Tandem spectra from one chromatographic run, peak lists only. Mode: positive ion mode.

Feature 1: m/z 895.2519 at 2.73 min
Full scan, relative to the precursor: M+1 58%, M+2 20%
63.2797 [700]
77.8131 [754]
95.5563 [874]
198.3136 [841]
283.8853 [826]
423.5437 [999]
517.5909 [895]

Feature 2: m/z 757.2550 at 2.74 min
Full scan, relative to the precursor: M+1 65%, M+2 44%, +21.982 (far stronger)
59.0612 [999]
94.9973 [340]
100.9816 [324]
180.2032 [386]
309.8261 [341]
351.8428 [379]
634.7611 [394]

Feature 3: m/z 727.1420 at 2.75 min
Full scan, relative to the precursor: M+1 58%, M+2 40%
156.9891 [934]
178.8311 [897]
475.5369 [941]
505.2931 [999]

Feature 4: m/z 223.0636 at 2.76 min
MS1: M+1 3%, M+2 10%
59.9337 [61]
91.0577 [73]
98.1256 [66]
207.0327 [198]
223.0632 [999]

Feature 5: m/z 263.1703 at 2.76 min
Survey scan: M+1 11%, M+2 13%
97.1002 [54]
101.0089 [93]
119.0192 [999]
137.0294 [715]
139.8463 [54]
161.0407 [123]
161.0658 [969]
179.0517 [92]
179.0761 [740]
181.8920 [55]
190.1352 [53]
203.1135 [52]

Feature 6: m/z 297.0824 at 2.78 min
62.9135 [49]
73.0475 [106]
91.0579 [214]
225.0438 [96]
229.0019 [68]
251.0038 [58]
256.2632 [96]
265.0172 [57]
266.9995 [194]
281.0498 [278]
283.0301 [999]

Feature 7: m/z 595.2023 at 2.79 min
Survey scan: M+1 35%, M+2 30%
50.0069 [307]
59.0611 [999]
67.9367 [319]
91.0580 [677]
140.0850 [297]
167.0554 [395]
178.8729 [323]
206.1206 [389]
283.2062 [392]
357.0271 [380]
485.8423 [368]

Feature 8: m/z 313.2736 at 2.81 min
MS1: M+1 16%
57.9568 [523]
60.3099 [413]
63.5465 [515]
80.8021 [551]
85.6592 [599]
86.9610 [604]
90.1642 [523]
92.6969 [554]
100.8355 [677]
125.3879 [530]
137.1860 [539]
205.4115 [698]
207.5514 [643]
215.6795 [545]
244.6115 [603]
313.2729 [999]

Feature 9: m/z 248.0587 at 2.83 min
54.0017 [420]
79.8942 [350]
117.1224 [467]
225.0431 [999]

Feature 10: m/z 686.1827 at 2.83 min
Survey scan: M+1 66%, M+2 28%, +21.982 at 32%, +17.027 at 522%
64.9219 [662]
69.0564 [646]
113.9763 [801]
246.2896 [999]
475.9887 [870]

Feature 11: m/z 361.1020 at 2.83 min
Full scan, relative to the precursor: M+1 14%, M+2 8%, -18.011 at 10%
57.0287 [410]
96.1129 [536]
151.8975 [429]
178.8506 [470]
191.0750 [469]
274.9990 [500]
277.0066 [999]

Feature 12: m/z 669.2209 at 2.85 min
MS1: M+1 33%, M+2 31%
59.0613 [999]
129.1721 [762]
185.9171 [819]
223.0777 [744]
380.2310 [801]
394.1855 [789]

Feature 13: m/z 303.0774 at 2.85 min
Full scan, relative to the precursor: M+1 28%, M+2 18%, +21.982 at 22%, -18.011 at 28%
68.0312 [751]
74.9307 [811]
155.1117 [857]
161.9823 [767]
201.0306 [905]
219.0208 [913]
244.1741 [999]
261.0331 [903]

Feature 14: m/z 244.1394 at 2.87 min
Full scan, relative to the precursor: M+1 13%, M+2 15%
101.0090 [86]
119.0191 [999]
124.0247 [27]
137.0295 [737]
139.0813 [28]
142.0349 [595]
160.0453 [287]
161.0407 [35]
161.0658 [845]
171.1273 [28]
179.0524 [44]
179.0762 [780]
184.0823 [68]
194.9120 [31]

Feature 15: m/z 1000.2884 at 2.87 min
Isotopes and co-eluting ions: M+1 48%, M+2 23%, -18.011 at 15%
73.9531 [738]
177.0664 [959]
623.1580 [996]
720.3314 [814]
729.0092 [999]
825.1109 [939]

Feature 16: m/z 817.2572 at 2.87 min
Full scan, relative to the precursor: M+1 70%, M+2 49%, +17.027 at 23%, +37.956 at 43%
60.9755 [716]
63.0961 [673]
77.9322 [874]
329.3577 [910]
394.9503 [884]
535.6883 [999]
784.9756 [995]

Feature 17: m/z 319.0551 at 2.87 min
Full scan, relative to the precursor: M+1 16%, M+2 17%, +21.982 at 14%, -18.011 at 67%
61.2394 [764]
61.6270 [753]
67.7940 [690]
77.2174 [999]
83.6867 [790]
88.8750 [810]
100.7491 [871]
122.0013 [865]
135.3508 [830]
222.3139 [872]

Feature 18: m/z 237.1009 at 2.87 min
74.9247 [999]
137.8585 [828]
187.0337 [874]

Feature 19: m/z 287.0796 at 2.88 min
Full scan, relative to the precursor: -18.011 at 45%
50.2782 [479]
66.7118 [537]
75.2034 [684]
75.5881 [514]
84.2289 [559]
209.1361 [621]
263.0294 [999]

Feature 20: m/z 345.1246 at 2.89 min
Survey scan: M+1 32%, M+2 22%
53.9452 [57]
56.0471 [66]
62.9821 [57]
64.9671 [56]
143.9397 [62]
261.0306 [999]

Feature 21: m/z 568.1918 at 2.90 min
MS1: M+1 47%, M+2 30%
51.7880 [847]
59.2025 [717]
73.0540 [792]
85.7055 [718]
89.6339 [805]
151.5704 [999]
236.9857 [921]

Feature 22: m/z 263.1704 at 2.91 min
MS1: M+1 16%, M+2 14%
50.0659 [25]
99.9994 [28]
101.0092 [100]
115.1180 [29]
119.0191 [892]
137.0295 [708]
143.0548 [51]
161.0403 [209]
161.0658 [999]
179.0519 [77]
179.0761 [767]
203.1130 [51]

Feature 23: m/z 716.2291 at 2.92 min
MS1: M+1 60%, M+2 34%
235.1215 [943]
296.2759 [871]
520.5665 [907]
589.3502 [999]

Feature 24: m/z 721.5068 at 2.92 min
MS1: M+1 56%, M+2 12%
59.0612 [999]
66.9922 [157]
130.8729 [212]
136.1597 [191]
345.7396 [207]

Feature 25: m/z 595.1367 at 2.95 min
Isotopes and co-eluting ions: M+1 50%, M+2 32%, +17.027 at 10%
59.0612 [199]
73.0477 [140]
91.0579 [999]
167.0557 [681]
187.0495 [161]
228.0475 [157]
360.4143 [147]

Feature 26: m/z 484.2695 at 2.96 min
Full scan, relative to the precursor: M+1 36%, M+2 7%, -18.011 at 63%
67.9223 [160]
110.9289 [202]
119.8388 [190]
135.0803 [507]
209.1171 [999]
223.1163 [250]
248.7599 [225]
272.1559 [238]
406.8502 [214]
480.2430 [202]

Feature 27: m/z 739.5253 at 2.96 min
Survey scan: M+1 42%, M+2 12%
59.0611 [999]
73.9573 [667]
157.1203 [731]
246.1623 [887]
331.1181 [788]
337.7579 [798]
408.6908 [779]

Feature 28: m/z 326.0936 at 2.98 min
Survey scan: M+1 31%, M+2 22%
57.0510 [106]
81.3409 [148]
85.5304 [136]
108.2863 [144]
124.7349 [157]
128.9176 [130]
261.0307 [999]

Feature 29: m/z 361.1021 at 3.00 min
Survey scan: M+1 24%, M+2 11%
112.9107 [215]
131.1487 [192]
258.9958 [270]
277.0083 [999]

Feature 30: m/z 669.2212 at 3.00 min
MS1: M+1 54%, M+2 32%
59.0613 [984]
93.0945 [810]
541.0386 [999]
627.2140 [911]

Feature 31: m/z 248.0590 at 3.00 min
54.5107 [485]
57.3909 [454]
64.7631 [598]
74.9319 [522]
76.6827 [610]
84.6289 [503]
96.7250 [539]
104.2299 [590]
104.7375 [572]
200.2794 [742]
225.0426 [999]
244.6909 [578]

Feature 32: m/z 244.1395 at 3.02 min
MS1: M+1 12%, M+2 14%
81.0510 [19]
101.0090 [38]
119.0191 [999]
124.0247 [29]
137.0294 [531]
142.0349 [549]
143.0563 [21]
160.0453 [279]
161.0411 [66]
161.0657 [799]
179.0527 [39]
179.0762 [718]
184.0816 [70]
202.0925 [26]
239.7852 [19]

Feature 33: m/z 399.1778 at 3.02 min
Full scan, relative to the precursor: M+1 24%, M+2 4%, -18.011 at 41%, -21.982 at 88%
89.1105 [881]
316.7344 [904]
320.6999 [999]
399.1750 [914]

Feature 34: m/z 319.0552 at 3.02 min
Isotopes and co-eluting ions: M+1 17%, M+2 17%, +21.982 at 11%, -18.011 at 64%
72.0910 [834]
82.0639 [999]
118.8423 [874]
181.1633 [864]

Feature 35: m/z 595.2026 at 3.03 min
50.9191 [678]
167.0544 [772]
223.8933 [999]
316.3942 [781]
489.7635 [749]
585.7133 [815]

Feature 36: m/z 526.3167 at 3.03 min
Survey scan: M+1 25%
62.8482 [705]
71.6064 [707]
73.3464 [719]
76.5988 [911]
84.4485 [730]
87.8645 [740]
125.5100 [919]
142.3769 [846]
149.6937 [796]
160.5074 [999]
180.5484 [888]
181.3621 [881]

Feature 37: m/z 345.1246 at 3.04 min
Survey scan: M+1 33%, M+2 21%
96.0296 [48]
174.8362 [53]
261.0302 [999]
262.7447 [48]

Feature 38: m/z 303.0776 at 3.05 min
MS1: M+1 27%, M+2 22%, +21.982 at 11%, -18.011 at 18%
53.9324 [366]
104.0254 [411]
132.8291 [533]
261.0306 [999]

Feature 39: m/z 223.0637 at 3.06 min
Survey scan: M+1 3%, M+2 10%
204.1787 [124]
207.0338 [170]
209.0091 [123]
223.0632 [999]

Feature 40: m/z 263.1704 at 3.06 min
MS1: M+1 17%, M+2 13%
57.9989 [18]
74.8997 [23]
78.0240 [21]
86.9400 [21]
89.9874 [23]
101.0088 [49]
104.9929 [38]
119.0191 [913]
137.0294 [612]
161.0398 [243]
161.0658 [999]
179.0526 [121]
179.0762 [782]
203.1132 [67]
221.1238 [41]

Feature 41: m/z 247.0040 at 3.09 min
51.0126 [195]
104.9926 [999]
113.0239 [284]
121.0167 [331]
121.9934 [383]
124.0877 [291]
140.0040 [738]
164.0148 [270]
182.0510 [472]
205.9885 [528]

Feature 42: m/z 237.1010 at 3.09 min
58.9642 [867]
62.9906 [891]
104.1062 [965]
116.1238 [881]
120.1399 [999]

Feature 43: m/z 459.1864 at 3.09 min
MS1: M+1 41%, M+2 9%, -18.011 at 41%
63.8882 [764]
114.9311 [825]
116.0633 [899]
122.0676 [892]
207.1761 [917]
263.8375 [999]
315.7167 [824]

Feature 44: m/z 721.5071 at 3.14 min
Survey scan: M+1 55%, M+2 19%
59.0611 [999]
76.0409 [558]
109.8730 [531]
165.2007 [545]
285.2100 [571]
460.5314 [733]
474.5343 [589]

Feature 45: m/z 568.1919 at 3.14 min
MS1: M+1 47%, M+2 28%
50.2802 [663]
59.4508 [692]
65.4519 [779]
66.5367 [860]
67.8391 [987]
68.3187 [851]
70.6374 [944]
71.7727 [777]
129.2607 [987]
141.6489 [861]
149.3219 [838]
217.3836 [796]
236.0378 [810]
376.1149 [874]
478.8497 [999]

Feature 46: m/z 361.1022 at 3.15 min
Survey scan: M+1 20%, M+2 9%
53.6444 [129]
69.1175 [131]
82.3694 [146]
98.0429 [146]
124.6052 [165]
173.4865 [149]
241.2472 [153]
277.0071 [999]

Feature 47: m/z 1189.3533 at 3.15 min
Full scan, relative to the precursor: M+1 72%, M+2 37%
163.8997 [744]
224.0814 [823]
337.7988 [773]
938.1787 [930]
1085.3787 [901]
1096.8135 [978]
1164.1475 [999]

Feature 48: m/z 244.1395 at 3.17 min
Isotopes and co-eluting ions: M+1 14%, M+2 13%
101.0090 [78]
113.8960 [23]
119.0191 [999]
121.8405 [18]
124.0248 [21]
137.0294 [659]
142.0350 [639]
143.0560 [21]
160.0454 [318]
161.0409 [71]
161.0658 [882]
163.0515 [21]
179.0516 [65]
179.0763 [822]
184.0817 [54]
202.0909 [19]
203.1125 [32]

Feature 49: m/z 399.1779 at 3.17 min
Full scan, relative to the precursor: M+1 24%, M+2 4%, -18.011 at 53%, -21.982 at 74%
70.0067 [464]
248.2997 [531]
259.3251 [538]
332.8936 [744]
399.1756 [999]

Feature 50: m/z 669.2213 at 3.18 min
59.0613 [999]
61.9543 [652]
103.8719 [747]
422.0003 [855]

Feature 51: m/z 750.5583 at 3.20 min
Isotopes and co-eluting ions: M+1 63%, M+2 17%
54.9816 [200]
88.1126 [999]
113.9225 [257]
282.7425 [246]
309.7015 [290]
497.3319 [290]
552.9944 [268]

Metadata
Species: Homo sapiens
Mass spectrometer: Thermo Scientific Q Exactive Orbitrap
Method: lipidomics positive mode
Treatment: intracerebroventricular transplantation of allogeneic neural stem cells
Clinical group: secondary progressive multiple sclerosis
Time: 1 month after transplantation
Material: cerebrospinal fluid
Run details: time group: FU1
Study: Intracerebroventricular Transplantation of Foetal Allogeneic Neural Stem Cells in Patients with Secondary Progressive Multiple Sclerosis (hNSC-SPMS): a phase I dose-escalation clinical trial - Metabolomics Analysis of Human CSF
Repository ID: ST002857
